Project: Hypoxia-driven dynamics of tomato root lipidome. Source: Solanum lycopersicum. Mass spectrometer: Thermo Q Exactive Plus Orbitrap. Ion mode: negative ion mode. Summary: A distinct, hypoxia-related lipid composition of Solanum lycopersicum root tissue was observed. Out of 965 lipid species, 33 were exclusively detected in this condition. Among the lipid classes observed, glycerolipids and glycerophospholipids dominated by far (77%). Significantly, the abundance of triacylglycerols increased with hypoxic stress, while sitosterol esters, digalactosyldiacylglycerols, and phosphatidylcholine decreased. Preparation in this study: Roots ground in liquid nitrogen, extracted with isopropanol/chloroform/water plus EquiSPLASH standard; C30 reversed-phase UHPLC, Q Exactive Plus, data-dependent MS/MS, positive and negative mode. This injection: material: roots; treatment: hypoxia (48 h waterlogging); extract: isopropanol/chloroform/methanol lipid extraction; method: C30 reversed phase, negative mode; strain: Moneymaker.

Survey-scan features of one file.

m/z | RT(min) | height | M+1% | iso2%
158.9897 | 9.77 | 6.3e4 | - | -
113.0224 | 9.80 | 1.4e5 | - | -
100.9245 | 9.82 | 4.7e5 | - | -
619.4218 | 9.82 | 4.1e5 | 40 | 12
683.4745 | 9.82 | 2.9e5 | 47 | 14
429.2946 | 9.82 | 1.6e5 | 32 | -
222.0304 | 9.82 | 5.6e4 | - | -
113.0241 | 9.85 | 8.9e4 | - | -
115.9603 | 9.90 | 1.3e5 | - | -
407.1689 | 9.90 | 6.9e4 | - | -
159.9817 | 9.90 | 5.3e4 | - | -
113.9876 | 9.93 | 5.2e5 | - | -
102.9306 | 9.93 | 1.9e5 | - | -
829.4874 | 9.93 | 1.4e5 | 47 | -
101.9227 | 9.93 | 1.4e5 | - | -
144.9271 | 9.93 | 9.7e4 | - | -
116.9315 | 9.93 | 9.6e4 | - | -
116.9306 | 9.93 | 9.6e4 | - | -
144.9283 | 9.93 | 8.9e4 | - | -
206.8828 | 9.93 | 7.0e4 | - | -
228.8535 | 9.93 | 6.7e4 | - | -
803.1973 | 9.96 | 2.9e5 | 82 | -
417.8759 | 9.96 | 1.5e5 | - | -
806.1959 | 9.96 | 7.7e4 | 56 | -
200.8510 | 9.98 | 9.9e4 | - | -
304.8986 | 9.98 | 8.8e4 | - | -
239.0596 | 9.98 | 7.0e4 | - | -
118.9351 | 10.01 | 2.0e5 | - | -
115.8792 | 10.01 | 1.5e5 | - | -
115.9158 | 10.01 | 1.4e5 | - | -
116.9238 | 10.01 | 1.0e5 | - | -
144.9162 | 10.01 | 8.4e4 | - | -
116.8863 | 10.01 | 7.9e4 | - | -
197.8559 | 10.01 | 6.0e4 | - | -
590.4469 | 10.01 | 5.7e4 | - | -
711.5060 | 10.01 | 5.3e4 | - | -
112.9802 | 10.04 | 1.6e5 | - | -
162.8924 | 10.04 | 1.5e5 | - | -
633.4376 | 10.04 | 1.4e5 | 40 | -
112.9461 | 10.04 | 1.2e5 | - | -
114.9885 | 10.04 | 1.2e5 | - | -
257.9085 | 10.04 | 8.1e4 | - | -
158.9830 | 10.06 | 1.1e5 | - | -
551.1990 | 10.09 | 5.7e4 | - | -
638.4406 | 10.12 | 2.3e5 | 39 | -
112.9807 | 10.12 | 1.3e5 | - | -
597.1889 | 10.12 | 1.1e5 | - | -
113.0231 | 10.15 | 2.0e5 | - | -
730.5110 | 10.17 | 5.9e4 | 44 | -
437.2058 | 10.17 | 5.8e4 | 41 | -
669.4951 | 10.19 | 7.0e4 | 59 | -
109.1778 | 10.19 | 6.5e4 | - | -
146.9222 | 10.22 | 3.1e5 | - | -
839.4982 | 10.22 | 2.7e5 | 52 | 19
112.9977 | 10.22 | 6.0e4 | - | -
697.4900 | 10.23 | 4.1e5 | 47 | -
817.4878 | 10.25 | 2.9e5 | 52 | 19
708.4615 | 10.25 | 2.5e5 | 45 | 11
399.3481 | 10.25 | 1.3e5 | 21 | -
691.4348 | 10.30 | 5.0e5 | 42 | -
112.9977 | 10.30 | 8.0e4 | - | -
728.5320 | 10.30 | 6.9e4 | 43 | -
112.9897 | 10.30 | 6.3e4 | - | -
608.3936 | 10.32 | 1.8e5 | 42 | 12
109.0664 | 10.32 | 1.7e5 | - | -
112.9802 | 10.32 | 1.2e5 | - | -
109.1779 | 10.32 | 9.7e4 | - | -
115.9150 | 10.32 | 9.6e4 | - | -
116.9237 | 10.32 | 6.7e4 | - | -
144.9275 | 10.38 | 5.6e4 | - | -
621.4374 | 10.40 | 4.9e5 | 41 | 9
117.9177 | 10.40 | 4.6e5 | - | -
222.8778 | 10.40 | 3.7e5 | - | -
224.8799 | 10.40 | 1.6e5 | - | -
334.8549 | 10.40 | 1.3e5 | - | -
184.8890 | 10.40 | 9.2e4 | - | -
838.4328 | 10.40 | 7.2e4 | - | -
220.8770 | 10.43 | 2.8e5 | - | -
216.8792 | 10.43 | 2.5e5 | - | -
256.9063 | 10.43 | 2.0e5 | - | -
136.8904 | 10.43 | 1.9e5 | - | -
336.8557 | 10.43 | 1.8e5 | - | -
218.8775 | 10.43 | 1.7e5 | - | -
330.8570 | 10.43 | 1.5e5 | - | -
190.8876 | 10.43 | 1.4e5 | - | -
333.8561 | 10.43 | 1.3e5 | - | -
157.9000 | 10.43 | 1.2e5 | - | -
188.8870 | 10.43 | 1.1e5 | - | -
187.8881 | 10.43 | 9.4e4 | - | -
335.8561 | 10.43 | 8.1e4 | - | -
780.4820 | 10.43 | 6.8e4 | - | -
186.8872 | 10.43 | 6.7e4 | - | -
135.8936 | 10.43 | 6.4e4 | - | -
219.8782 | 10.46 | 2.5e5 | - | -
221.8784 | 10.46 | 1.7e5 | - | -
806.4982 | 10.46 | 1.4e5 | 80 | -
192.8897 | 10.46 | 6.8e4 | - | -
144.9165 | 10.46 | 6.3e4 | - | -
784.5136 | 10.51 | 9.0e4 | - | -
545.3567 | 10.51 | 7.4e4 | 41 | -
